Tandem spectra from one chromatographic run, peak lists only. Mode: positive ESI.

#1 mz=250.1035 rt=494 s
43.0203 (67), 44.0487 (33), 52.0291 (33), 58.0801 (33), 70.0691 (33), 76.0255 (33), 84.0444 (33), 97.0340 (100), 101.0591 (33), 104.9989 (33), 112.0236 (33), 123.0610 (33), 136.0737 (67), 140.0283 (33), 143.8844 (33), 168.1066 (33), 168.9075 (29), 173.9121 (29), 174.0956 (29), 176.0705 (29), 180.0762 (29), 180.9732 (29), 183.0246 (29), 183.9707 (29), 186.0275 (33), 187.0563 (29), 189.0452 (33), 193.0233 (33), 194.1084 (33), 204.0420 (33), 205.0711 (33), 211.2655 (33), 214.1123 (67), 232.1842 (33), 233.1724 (33), 243.3020 (33)

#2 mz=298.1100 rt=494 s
61.0079 (20), 93.0853 (20), 97.8775 (20), 103.0225 (20), 118.9275 (20), 130.0627 (20), 136.0671 (80), 136.9390 (100), 140.0449 (20), 147.0098 (20), 149.0994 (20), 154.9473 (20), 165.0937 (40), 166.1028 (20), 178.0959 (20), 184.0794 (20), 189.1902 (17), 189.8925 (17), 190.1773 (17), 191.8516 (20), 193.1151 (60), 195.1299 (17), 197.0053 (17), 197.8603 (17), 199.0859 (17), 201.1296 (17), 202.8173 (17), 206.0927 (17), 222.0881 (20), 238.8853 (40), 239.1178 (100), 244.9180 (20), 249.7717 (20), 250.1072 (20), 253.1368 (20), 262.9340 (40)

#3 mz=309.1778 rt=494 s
76.0230 (100), 77.0250 (24), 81.0351 (16), 84.0470 (32), 85.0497 (16), 97.0271 (24), 110.0613 (16), 116.0167 (24), 117.0209 (16), 121.0256 (8), 122.0714 (8), 128.0750 (24), 130.0531 (24), 131.0616 (8), 134.0614 (8), 136.0737 (8), 138.9991 (8), 142.0277 (8), 143.0277 (8), 144.0160 (16), 145.0094 (8), 147.1189 (16), 157.0660 (8), 162.0274 (24), 163.0361 (16), 164.1110 (16), 166.0738 (8), 170.0547 (8), 186.1559 (16), 208.0645 (24), 209.0997 (16), 225.1353 (24), 226.0810 (16), 227.1091 (16), 233.0652 (16), 246.1402 (16)

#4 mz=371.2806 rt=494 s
45.0156 (11), 57.0734 (23), 71.0880 (11), 77.0262 (11), 81.0351 (23), 82.9836 (11), 84.0843 (23), 84.9888 (11), 98.9972 (11), 101.0620 (56), 104.0650 (11), 111.0455 (23), 118.0998 (11), 129.0582 (100), 130.0579 (11), 139.0389 (23), 152.1835 (11), 184.0832 (11), 190.9650 (11), 197.1749 (56), 199.1454 (11), 220.0862 (11), 231.0570 (10), 235.9102 (11), 239.3026 (11), 240.1468 (10), 240.7985 (10), 243.1551 (10), 246.1733 (11), 248.1463 (10), 267.0083 (23), 271.8155 (10), 284.9243 (11), 298.2325 (11), 305.7324 (11), 371.2826 (45)

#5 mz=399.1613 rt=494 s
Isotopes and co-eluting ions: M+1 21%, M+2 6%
56.0503 (4), 97.0299 (35), 102.0576 (30), 136.0655 (71), 145.0347 (5), 250.1005 (100), 298.1063 (8)

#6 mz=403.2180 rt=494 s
56.0493 (12), 74.0267 (12), 86.0937 (12), 97.0285 (46), 102.0562 (35), 129.0262 (12), 131.0117 (12), 136.0655 (100), 147.0967 (12), 187.1178 (35), 198.0145 (12), 214.7997 (12), 240.7985 (12), 250.1028 (88), 255.7372 (10), 256.8982 (10), 257.0153 (10), 258.1860 (65), 265.2040 (12), 270.2330 (12), 286.1425 (12), 286.7657 (12), 287.0204 (23), 288.1573 (12), 290.1599 (23), 298.1063 (35), 305.0276 (23), 312.3336 (12), 313.2334 (12), 318.9276 (12), 332.1478 (35), 350.1478 (12), 357.2417 (12), 359.2233 (12), 385.1444 (12), 403.2240 (35)

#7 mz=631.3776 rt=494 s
58.0180 (25), 60.0446 (25), 70.0643 (100), 84.0495 (25), 95.8994 (25), 106.0557 (25), 115.0891 (25), 129.0709 (25), 136.8206 (25), 147.1240 (25), 167.0878 (25), 169.1341 (50), 171.8517 (25), 185.1047 (25), 186.0793 (25), 189.1322 (25), 197.1453 (50), 217.0900 (50), 226.0599 (25), 230.0008 (25), 240.1403 (75), 268.1761 (25), 310.2879 (25), 330.1786 (50), 331.1164 (25), 348.7213 (25), 355.1701 (25), 357.9858 (25), 381.2187 (25), 434.0292 (25), 436.2748 (25), 438.9648 (25), 442.7300 (25), 444.9714 (25), 452.2402 (25), 454.8291 (25)

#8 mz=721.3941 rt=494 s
70.0714 (50), 84.0921 (50), 86.0963 (50), 106.0514 (100), 118.9152 (50), 137.0212 (50), 187.0775 (50), 190.0262 (50), 203.0895 (50), 215.0140 (50), 217.0735 (50), 247.9383 (50), 313.1637 (50), 413.2331 (50), 458.2162 (50), 466.7512 (50), 483.5504 (50), 509.5724 (50), 517.4736 (50), 527.5511 (50), 527.9772 (50), 554.2992 (50), 564.3300 (50), 564.5938 (50), 571.0536 (50), 581.6273 (50), 600.0530 (50), 605.8679 (50), 609.0546 (50), 614.4319 (50), 624.9622 (50), 631.1045 (50), 631.3517 (50), 631.5000 (50), 642.3424 (50), 662.0747 (100)

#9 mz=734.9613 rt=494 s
56.0514 (33), 60.0468 (67), 70.0667 (67), 72.0832 (33), 84.0843 (67), 86.1002 (33), 88.0384 (33), 102.0605 (33), 106.0557 (100), 119.0685 (33), 129.1029 (33), 143.1319 (33), 167.0642 (33), 204.0862 (33), 217.0755 (33), 292.1166 (33), 308.7550 (33), 331.0142 (33), 361.8010 (33), 413.2216 (33), 413.3274 (33), 475.2699 (33), 480.2062 (33), 491.2293 (33), 496.8363 (33), 520.7333 (33), 526.5348 (33), 538.9028 (33), 609.3494 (33), 613.6692 (33), 620.2982 (33), 635.5502 (33), 639.1478 (33), 642.4030 (33), 655.9883 (67), 656.1719 (33)

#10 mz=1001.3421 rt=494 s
69.0622 (20), 129.0789 (20), 142.9604 (20), 165.2093 (20), 184.0851 (20), 204.0962 (20), 265.2384 (20), 298.1548 (20), 301.0935 (20), 325.6968 (20), 353.1469 (20), 384.1632 (20), 415.3556 (20), 450.3474 (20), 471.2434 (20), 490.8213 (20), 511.2488 (20), 566.2211 (20), 595.3459 (20), 614.6443 (40), 655.7795 (20), 670.9420 (20), 695.4164 (20), 696.0800 (20), 719.2320 (20), 722.3297 (20), 726.2139 (20), 734.7336 (20), 734.8479 (20), 792.2655 (20), 801.1829 (20), 805.7322 (20), 808.4152 (20), 810.4183 (20), 833.9960 (40), 1001.3422 (100)

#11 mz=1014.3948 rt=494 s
79.9256 (25), 91.0384 (25), 163.0649 (25), 204.0982 (75), 226.7683 (25), 311.0757 (25), 325.1543 (25), 337.8014 (25), 366.1445 (25), 441.3590 (25), 487.1822 (25), 506.5978 (25), 519.1630 (25), 528.2130 (50), 599.1927 (25), 634.1338 (25), 683.3540 (25), 690.2671 (25), 702.3901 (25), 707.4011 (50), 738.8955 (25), 771.0134 (25), 789.2856 (25), 810.6183 (25), 810.9505 (25), 812.9007 (25), 852.3391 (25), 916.6873 (25), 928.6529 (25), 938.2150 (25), 945.4478 (25), 1001.1509 (75), 1001.3466 (100), 1001.5200 (75), 1001.7335 (75), 1001.9426 (50)

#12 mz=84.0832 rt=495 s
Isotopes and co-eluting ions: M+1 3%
41.0397 (19), 42.0342 (36), 43.0194 (12), 54.0360 (5), 55.0542 (10), 56.0503 (100), 67.0564 (6), 69.0575 (7), 84.0830 (33)

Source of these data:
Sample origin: Homo sapiens
Instrument: ABI Sciex 6600 TripleTOF
Run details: material: breast cancer cells; genotype: wild type; strain: MCF-7; chromatography: Reversed phase; ACQUITY UPLC BEH Amide (100 x 2.1mm,1.7um)
Data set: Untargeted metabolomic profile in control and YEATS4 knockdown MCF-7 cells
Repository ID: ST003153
